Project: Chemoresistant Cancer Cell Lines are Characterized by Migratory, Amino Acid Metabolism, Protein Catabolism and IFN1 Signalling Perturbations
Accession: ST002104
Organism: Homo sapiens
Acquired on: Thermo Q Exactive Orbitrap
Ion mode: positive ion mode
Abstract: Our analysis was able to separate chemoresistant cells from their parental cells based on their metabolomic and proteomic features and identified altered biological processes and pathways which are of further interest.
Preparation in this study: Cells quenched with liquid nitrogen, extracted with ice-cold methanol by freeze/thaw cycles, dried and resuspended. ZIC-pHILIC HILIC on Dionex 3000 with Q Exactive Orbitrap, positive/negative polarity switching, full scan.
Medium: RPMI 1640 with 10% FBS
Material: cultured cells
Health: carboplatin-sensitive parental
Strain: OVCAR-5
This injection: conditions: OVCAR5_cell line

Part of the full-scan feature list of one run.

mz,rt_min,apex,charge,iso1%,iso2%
144.935,30.46,2.3e6,-,-,-
146.974,30.46,1.4e6,-,-,-
146.935,30.46,1.1e6,-,-,-
276.728,30.46,7.6e5,-,-,-
145.871,30.47,6.7e5,-,-,-
149.023,30.50,6.5e5,-,-,-
233.939,30.53,1.2e6,-,-,-
505.712,30.55,6.2e5,-,-,-
147.001,30.56,2.1e6,-,-,-
391.284,30.56,9.2e5,-,-,-
418.777,30.59,6.3e5,-,-,-
144.104,30.66,7.5e5,-,-,-
145.868,30.66,6.6e5,-,-,-
235.938,30.70,1.1e6,-,-,-
498.401,30.72,7.2e5,-,-,-
145.001,30.73,3.2e6,-,-,-
123.055,30.73,6.4e5,-,-,-
144.957,30.76,1.0e6,-,-,-
418.777,30.78,9.8e5,-,-,-
272.233,30.79,9.3e5,-,-,-
145.027,30.82,2.1e6,-,-,-
340.281,30.82,6.4e5,-,-,-
331.127,30.90,8.1e5,-,-,-
508.706,30.90,7.5e5,-,-,-
147.004,30.93,2.0e6,-,-,-
146.932,30.94,9.6e5,-,-,-
356.279,30.96,6.5e5,-,-,-
144.937,30.97,2.0e6,-,-,-
146.957,30.97,1.3e6,-,-,-
146.935,30.97,9.0e5,-,-,-
144.966,30.99,2.6e6,-,-,-
147.000,30.99,2.1e6,-,-,-
233.953,30.99,7.5e5,-,-,-
233.939,31.00,1.1e6,-,-,-
505.712,31.00,6.8e5,-,-,-
133.960,31.00,5.6e5,-,-,-
391.284,31.08,9.0e5,-,-,-
151.097,31.08,5.6e5,-,-,-
145.025,31.11,1.0e6,-,-,-
424.742,31.13,7.8e5,-,-,-
146.964,31.16,1.6e6,-,-,-
599.402,31.20,5.5e5,-,-,-
340.782,31.22,6.5e5,-,-,-
133.960,31.23,6.5e5,-,-,-
505.713,31.25,6.4e5,-,-,-
233.934,31.26,9.3e5,-,-,-
123.055,31.26,7.3e5,-,-,-
340.281,31.26,6.7e5,-,-,-
256.059,31.26,6.6e5,-,-,-
144.960,31.29,2.7e6,-,-,-
144.967,31.32,2.8e6,-,-,-
146.964,31.32,1.2e6,-,-,-
149.023,31.32,5.6e5,-,-,-
233.924,31.37,1.1e6,-,-,-
340.782,31.40,6.1e5,-,-,-
235.932,31.40,5.7e5,-,-,-
106.957,31.43,6.2e5,-,-,-
145.006,31.45,2.4e6,-,-,-
147.004,31.45,1.1e6,-,-,-
100.112,31.45,5.6e5,-,-,-
212.106,31.49,6.2e5,-,-,-
233.953,31.54,5.9e5,-,-,-
249.185,31.55,5.6e5,-,-,-
146.964,31.58,1.2e6,-,-,-
387.249,31.60,7.9e5,-,-,-
146.974,31.60,7.0e5,-,-,-
340.281,31.60,6.0e5,-,-,-
329.845,31.61,7.2e5,-,-,-
146.960,31.64,8.2e5,-,-,-
144.963,31.66,1.7e6,-,-,-
227.187,31.66,6.5e5,-,-,-
351.752,31.76,7.5e5,-,-,-
424.742,31.79,6.7e5,-,-,-
114.091,31.82,6.6e5,-,-,-
145.870,31.82,6.3e5,-,-,-
95.060,31.82,6.0e5,-,-,-
233.934,31.84,8.8e5,-,-,-
233.954,31.84,8.3e5,-,-,-
123.055,31.84,5.9e5,-,-,-
326.823,31.89,5.9e5,-,-,-
129.958,31.92,5.8e5,-,-,-
